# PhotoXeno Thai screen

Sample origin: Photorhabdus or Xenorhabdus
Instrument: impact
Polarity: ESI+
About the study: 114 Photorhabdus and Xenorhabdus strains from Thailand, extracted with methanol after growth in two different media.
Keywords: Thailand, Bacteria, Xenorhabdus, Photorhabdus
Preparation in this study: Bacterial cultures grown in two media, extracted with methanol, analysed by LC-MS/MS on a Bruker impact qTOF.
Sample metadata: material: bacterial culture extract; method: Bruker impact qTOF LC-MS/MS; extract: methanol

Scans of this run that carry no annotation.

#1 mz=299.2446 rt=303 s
mz: [100.111,101.114,114.090,128.106,142.086,156.101,227.178,244.213]
intensity: [100,7,18,22,12,11,5,16]

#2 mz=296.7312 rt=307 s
mz: [100.111,101.114,114.090,128.106,129.109,131.128,141.113,142.086,156.102,199.180,227.181,241.193,244.213,258.229]
intensity: [100,7,24,64,5,4,6,17,31,7,6,8,36,15]

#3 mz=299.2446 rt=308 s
mz: [100.111,101.114,114.090,128.106,129.109,131.128,141.113,142.086,156.101,185.165,199.180,227.177,241.199,244.213,258.229,259.231,299.244]
intensity: [100,7,14,67,5,5,6,10,39,6,5,12,7,17,34,5,5]

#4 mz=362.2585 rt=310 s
mz: [104.051,115.086,129.101,198.185,354.943,356.256,356.924,360.176,360.677,362.260]
intensity: [10,4,15,5,5,15,5,100,46,43]

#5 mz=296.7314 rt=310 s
mz: [100.111,101.114,114.091,128.106,129.109,131.128,141.113,142.086,156.101,185.165,199.181,213.073,213.160,227.176,241.201,244.213,258.229,259.231]
intensity: [100,7,12,74,6,5,6,8,42,8,4,4,5,14,8,7,44,6]

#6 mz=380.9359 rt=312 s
mz: [95.084,99.043,99.080,100.112,116.066,129.103,133.085,142.086,144.075,155.071,173.079,177.112,199.108,200.090,200.112,338.206,353.933,364.187,367.251,374.935,375.265,376.936,377.267,378.288,378.790,378.955,379.180,380.936]
intensity: [8,13,9,6,6,14,33,8,10,8,8,13,100,6,7,17,6,6,6,12,6,10,12,22,9,8,43,49]

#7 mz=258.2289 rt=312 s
mz: [95.060,95.085,100.111,106.064,109.099,110.070,123.091,133.075,151.086,152.089,156.079,179.082,183.091,196.108]
intensity: [6,12,19,5,8,12,19,7,100,10,5,13,11,4]

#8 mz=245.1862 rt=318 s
mz: [95.054,95.084,98.059,103.052,105.069,106.071,109.074,109.099,110.070,118.064,120.079,121.082,129.100,130.064,135.055,140.106,145.075,146.078,154.073,157.063,170.071,172.086,173.091,198.066,199.069,200.083,216.076,243.088]
intensity: [7,10,8,29,100,11,6,6,36,21,35,6,18,9,6,6,20,6,13,7,18,55,7,69,6,7,24,38]

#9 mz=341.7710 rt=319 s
mz: [95.059,100.111,112.086,114.090,115.094,128.106,141.113,142.086,143.089,156.101,185.165,196.133,210.149,213.160,225.171,227.177,244.213,255.170,326.244,327.247,340.259,341.771]
intensity: [4,23,18,86,6,12,6,100,7,11,23,6,5,31,11,18,22,8,27,5,19,8]

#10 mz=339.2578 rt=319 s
mz: [100.111,112.086,114.090,115.094,128.106,141.113,142.085,143.089,156.101,185.165,196.133,210.149,213.160,225.171,227.176,244.213,255.170,283.717,326.244,327.247]
intensity: [26,23,90,6,13,5,100,7,13,23,7,5,31,11,20,20,8,4,26,5]

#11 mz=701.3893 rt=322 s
mz: [112.088,129.101,133.084,142.084,177.115,185.166,213.159,236.125,258.134,280.115,326.245,339.260,339.761,340.259,341.774,342.268,343.159,378.284,400.039,539.912,546.919,569.453,572.409,600.924,624.291,697.362,698.356,701.391]
intensity: [3,5,7,3,3,2,3,6,7,3,6,3,4,3,13,2,2,2,2,3,2,3,2,2,2,9,7,100]

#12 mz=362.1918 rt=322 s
mz: [95.084,102.066,111.072,124.080,129.101,133.085,134.089,146.094,155.099,177.112,257.196,359.274,362.192]
intensity: [6,58,7,32,30,100,5,10,16,20,6,5,5]

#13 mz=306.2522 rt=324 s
mz: [100.111,101.114,114.091,128.106,129.109,131.128,141.113,142.086,156.101,199.180,227.176,241.197,258.229,259.232,306.252]
intensity: [100,6,8,64,5,4,6,4,35,8,4,8,47,6,4]

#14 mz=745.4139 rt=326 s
mz: [104.053,115.088,129.103,131.071,133.085,142.086,177.112,178.113,221.136,224.201,265.163,283.718,314.127,340.260,346.263,385.286,546.905,555.893,556.394,562.904,563.404,567.877,582.853,605.389,741.385,742.394,743.386,745.417]
intensity: [1,1,1,1,5,1,2,1,1,1,1,1,1,1,1,1,1,2,2,3,2,1,1,1,3,2,1,100]

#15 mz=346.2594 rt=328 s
mz: [100.111,112.086,114.090,128.106,141.113,142.085,143.089,156.101,157.105,185.165,199.180,210.149,213.160,214.163,225.171,227.176,228.179,234.183,241.191,244.213,245.216,255.171,269.186,290.726,326.244,327.247,340.259,341.262]
intensity: [41,26,56,35,10,100,7,54,5,31,23,8,42,5,17,38,5,9,10,41,5,6,8,11,39,7,60,11]

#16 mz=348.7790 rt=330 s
mz: [100.111,101.114,112.086,114.090,115.094,128.106,141.113,142.086,143.089,156.101,185.165,199.180,210.149,213.160,225.171,227.177,241.191,244.213,245.216,255.170,269.186,326.244,340.259,341.262,348.778]
intensity: [70,5,15,94,6,45,9,100,8,39,20,14,6,23,7,28,5,39,4,7,5,12,35,7,15]

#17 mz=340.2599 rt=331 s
mz: [95.058,95.084,100.111,110.069,112.086,114.090,115.093,128.107,129.101,142.086,156.101,185.165,213.159,244.212,258.229,326.246]
intensity: [4,9,45,8,11,100,6,27,19,45,12,7,6,6,6,5]

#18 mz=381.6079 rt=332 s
mz: [100.111,102.067,124.080,129.101,133.085,142.086,146.094,155.098,156.101,177.112,199.125,221.139,257.197,306.209,326.244,340.259,348.930,350.267,354.271,360.274,369.930,375.936,376.271,376.779,376.934,377.271,377.939,378.275]
intensity: [22,30,31,38,100,11,14,33,10,58,19,22,10,12,10,12,13,10,50,30,14,60,20,11,10,11,18,10]

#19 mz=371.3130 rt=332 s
mz: [95.084,101.106,109.100,129.101,130.104,195.150,205.133,222.160,240.170,257.197]
intensity: [22,11,8,100,7,6,7,8,5,21]

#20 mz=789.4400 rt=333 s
mz: [129.102,159.094,177.113,257.196,262.133,265.148,310.272,346.264,439.696,478.801,546.918,547.417,548.426,553.923,554.426,554.926,564.903,565.402,572.895,573.393,573.873,580.377,593.930,674.562,785.415,786.417,787.422,789.443]
intensity: [4,2,4,2,2,2,3,2,2,3,2,2,3,20,11,3,3,2,5,2,2,2,2,2,11,5,3,100]

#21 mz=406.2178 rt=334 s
mz: [102.066,111.071,124.080,129.102,131.069,133.085,134.089,146.093,155.098,177.112,199.126,221.139,369.952,370.287,385.292,385.795,406.216]
intensity: [49,5,33,9,5,100,5,13,25,35,7,8,9,5,6,5,6]

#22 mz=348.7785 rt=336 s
mz: [100.111,112.086,114.090,115.093,128.106,141.113,142.086,143.089,156.101,185.165,199.180,210.149,213.160,227.176,239.187,241.195,244.213,258.229,269.186,326.244,327.247,340.259,341.262,348.778]
intensity: [63,17,96,6,40,10,100,7,37,26,9,9,31,22,8,4,21,17,7,24,4,29,6,13]

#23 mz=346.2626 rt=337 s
mz: [100.111,112.086,114.090,128.106,129.103,141.113,142.086,143.089,156.101,185.165,199.181,210.149,213.160,214.163,225.171,227.176,239.187,241.193,244.213,258.229,269.186,290.726,291.227,326.244,327.247,340.259,341.262,346.264]
intensity: [64,25,57,27,5,10,100,6,44,40,15,10,48,5,5,39,17,10,20,18,9,11,4,49,9,59,11,32]

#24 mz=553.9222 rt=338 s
mz: [129.102,131.069,133.085,177.112,188.164,257.196,261.131,266.083,283.113,287.147,305.157,310.274,358.943,360.946,364.947,365.281,365.951,378.284,378.786,385.291,393.209,437.236,546.916,547.417,547.923,551.290,552.297,553.923]
intensity: [13,4,21,3,4,5,4,3,3,3,3,4,5,3,57,31,4,14,4,6,4,3,12,8,3,4,3,100]

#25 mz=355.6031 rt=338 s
mz: [100.111,101.114,112.086,114.090,128.106,141.113,142.085,156.101,157.105,185.165,199.180,210.149,213.160,225.171,227.176,228.179,241.191,244.213,245.216,269.186,340.259,341.262,353.273]
intensity: [100,7,8,25,45,8,40,61,5,15,23,5,12,7,32,4,11,36,5,9,43,8,7]

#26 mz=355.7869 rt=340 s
mz: [100.111,101.114,112.086,114.090,128.106,129.109,141.113,142.086,156.101,157.105,185.165,199.181,213.160,227.177,241.191,244.213,245.216,269.186,340.259,341.263,354.275,355.787]
intensity: [100,6,7,41,67,5,8,43,57,5,12,15,9,23,7,35,4,6,21,4,19,14]

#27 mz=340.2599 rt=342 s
mz: [100.111,101.114,114.090,128.106,129.102,156.101,157.138,199.180,210.149,224.165,227.176,340.260]
intensity: [100,6,12,14,5,6,6,4,4,5,4,5]

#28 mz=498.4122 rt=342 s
mz: [95.085,100.111,114.090,123.116,128.106,129.101,130.104,133.084,142.086,156.103,177.111,185.164,188.070,213.159,227.176,244.212,269.187,340.258,353.267,354.278,355.788,356.291,371.311,372.321,378.285,385.287,484.404,498.412]
intensity: [20,100,36,13,85,73,13,15,34,69,16,13,15,15,16,16,16,20,13,15,97,26,37,17,15,13,20,36]

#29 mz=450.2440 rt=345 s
mz: [101.070,102.067,124.080,133.085,155.098,173.128,174.131,175.134,177.112,201.123,202.127,203.128,245.186,246.189,247.192,314.208,315.211,316.213,446.305]
intensity: [6,8,7,20,5,100,66,7,8,74,54,9,80,96,17,12,23,6,11]

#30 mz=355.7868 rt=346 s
mz: [100.111,101.114,112.086,114.090,128.106,129.109,141.113,142.086,143.089,156.101,157.105,185.165,199.181,210.149,213.160,227.176,239.187,241.194,244.213,258.229,269.186,326.244,340.259,341.262,354.275,355.786]
intensity: [100,7,9,61,60,5,9,61,5,54,5,12,18,5,14,24,5,6,17,21,5,7,23,4,15,15]

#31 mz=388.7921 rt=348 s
mz: [95.084,100.110,112.086,114.090,129.101,142.086,143.089,150.129,156.101,171.149,185.165,196.133,199.144,213.159,220.168,225.171,227.175,255.170,276.710,277.211,282.716,312.228,326.244,327.247,333.252,333.753,340.259]
intensity: [5,7,26,51,15,100,8,5,6,5,14,18,5,23,27,23,16,17,37,11,4,6,55,9,20,7,18]

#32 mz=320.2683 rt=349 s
mz: [100.111,101.114,128.106,156.101,258.229]
intensity: [100,7,59,34,12]

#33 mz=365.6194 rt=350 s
mz: [100.111,101.114,114.090,128.106,141.113,142.085,156.101,157.105,199.180,227.177,241.191,244.213,245.216,269.186,354.275,355.278,362.794,363.295,363.797]
intensity: [100,7,14,43,7,19,52,5,25,19,14,31,4,7,36,9,54,34,7]

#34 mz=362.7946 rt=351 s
mz: [100.111,101.114,112.086,114.090,128.106,129.109,141.113,142.086,156.101,199.180,227.177,241.191,244.213,269.186,354.275,362.794]
intensity: [100,6,5,13,52,4,4,14,45,15,11,10,21,4,18,10]

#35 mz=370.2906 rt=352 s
mz: [95.084,97.100,101.106,121.100,129.101,240.170,257.197,289.217,294.279,294.892,295.226,312.289,358.945,359.279,364.286,364.953,365.286,368.269,370.290]
intensity: [1,2,1,1,17,1,6,2,1,6,3,3,3,1,25,7,2,1,100]

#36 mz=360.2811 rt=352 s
mz: [100.111,101.114,112.086,114.090,128.106,129.109,141.113,142.086,156.101,199.180,224.164,227.177,239.186,241.191,244.213,354.275]
intensity: [100,7,6,14,52,4,4,13,45,14,4,12,4,10,17,17]

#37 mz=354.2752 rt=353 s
mz: [100.111,101.114,112.086,114.090,115.093,128.106,129.107,141.112,142.085,156.101,185.165,199.180,210.149,213.160,227.175,241.202,244.213,258.229,340.259]
intensity: [100,7,4,94,6,79,5,7,46,38,7,8,4,7,10,6,6,25,7]

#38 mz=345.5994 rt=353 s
mz: [100.111,101.114,128.106,129.101,156.101,164.146,199.180,216.207,224.164,227.175,241.191,294.892,304.741,305.243,330.260,338.772]
intensity: [100,5,9,10,11,7,7,28,11,8,28,5,26,9,7,6]

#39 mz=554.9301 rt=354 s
mz: [129.101,257.196,312.290,313.293,385.293,385.794,386.296,441.835,490.885,513.386,545.925,546.422,546.922,554.931]
intensity: [8,3,2,1,5,1,1,1,1,1,2,2,1,100]

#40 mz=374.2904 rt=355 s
mz: [129.101,257.197,294.892,295.226,358.946,364.286,364.954,365.286,370.290,370.959,371.293,374.290]
intensity: [24,8,7,5,5,26,20,5,100,67,14,16]

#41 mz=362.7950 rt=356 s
mz: [100.111,101.114,114.090,128.106,129.106,141.113,142.086,156.101,157.105,185.165,199.181,213.160,224.165,227.176,241.195,244.213,258.229,283.202,340.260,354.275,362.794]
intensity: [100,6,18,65,4,7,17,58,5,9,13,6,4,17,7,4,25,4,14,16,14]

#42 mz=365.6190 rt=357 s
mz: [100.111,101.114,114.090,128.106,129.104,141.113,142.086,156.101,157.105,185.165,199.180,213.160,227.176,241.196,244.213,256.718,258.229,259.232,283.202,340.259,341.262,354.275,355.278,359.948,362.794,363.295,363.797]
intensity: [100,8,14,45,4,9,20,58,6,14,20,11,25,6,4,5,30,4,4,33,8,27,6,7,85,52,11]

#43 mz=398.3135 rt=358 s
mz: [100.111,112.086,114.090,141.113,142.085,143.089,156.101,185.165,196.133,213.160,214.163,227.176,244.213,255.170,283.717,292.237,326.244,327.247,340.260,357.297,398.312]
intensity: [8,5,62,5,100,8,5,28,6,38,4,10,12,18,5,9,63,11,14,17,10]

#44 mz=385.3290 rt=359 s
mz: [95.084,100.111,101.113,114.090,128.106,129.102,142.085,150.129,151.086,156.101,185.165,196.133,202.191,210.149,213.160,227.175,283.718,284.219,326.243,327.247,340.259]
intensity: [5,100,6,41,17,16,24,22,5,12,20,8,15,20,18,39,12,5,44,10,9]

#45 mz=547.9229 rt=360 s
mz: [102.066,117.090,129.101,131.070,133.085,134.089,144.076,146.093,155.099,166.090,177.112,188.103,199.125,210.117,221.138,232.129,254.142,257.196,265.164,276.155,312.289,378.284,378.787,538.917,539.413,545.287,546.283,547.924]
intensity: [2,2,8,2,30,2,19,2,2,19,16,12,2,8,5,5,4,3,2,3,4,4,3,4,4,4,2,100]

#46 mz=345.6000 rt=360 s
mz: [95.085,100.111,101.113,104.051,109.100,114.091,128.106,129.102,142.086,156.101,164.146,199.178,216.207,224.164,225.123,227.176,241.191,257.195,304.741,305.243,340.262]
intensity: [5,100,8,5,6,5,6,18,4,14,5,6,26,10,6,8,29,5,32,13,4]

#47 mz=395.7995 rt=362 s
mz: [100.111,112.086,114.090,128.106,142.086,143.089,156.101,185.165,196.133,199.181,210.149,213.160,220.168,225.171,227.176,239.187,255.170,269.186,276.710,277.211,283.717,326.244,327.247,340.259,340.761,341.262,354.275,357.297]
intensity: [17,28,51,5,100,7,8,18,13,4,5,26,17,8,26,13,14,5,20,7,14,57,10,47,8,7,7,6]

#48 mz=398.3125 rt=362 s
mz: [100.111,112.086,114.090,128.106,142.086,143.089,156.101,185.165,196.133,199.181,210.148,213.160,220.167,225.171,227.175,239.186,255.170,269.186,276.710,277.211,283.717,326.243,327.247,340.259,340.761,341.262,354.275,357.297]
intensity: [34,29,49,8,100,6,12,18,13,6,7,26,17,10,29,11,13,5,19,6,9,54,9,46,6,6,9,5]

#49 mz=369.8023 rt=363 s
mz: [100.111,101.114,128.106,142.085,156.101,213.196,241.191,244.213,368.290,369.802]
intensity: [100,6,23,4,20,5,8,8,8,5]

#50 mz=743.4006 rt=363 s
mz: [95.048,99.043,100.111,111.043,131.069,133.085,134.088,137.059,155.070,175.097,177.112,199.096,221.138,239.149,265.165,283.175,287.149,327.200,331.176,362.794,375.201,419.228,732.413,732.912,740.396,740.922,741.423,743.403]
intensity: [1,1,1,1,2,24,2,1,2,2,9,1,2,2,1,1,2,1,2,2,1,1,2,1,2,2,2,100]

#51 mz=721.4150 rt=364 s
mz: [95.048,100.111,111.043,113.059,131.070,133.085,134.088,137.060,155.069,175.097,177.112,195.123,199.097,221.138,239.149,243.122,283.176,287.150,327.202,331.173,354.276,371.227,375.202,415.254,419.226,503.306]
intensity: [5,5,4,6,5,100,7,4,6,7,40,4,5,7,7,4,7,5,7,5,4,5,4,4,4,4]
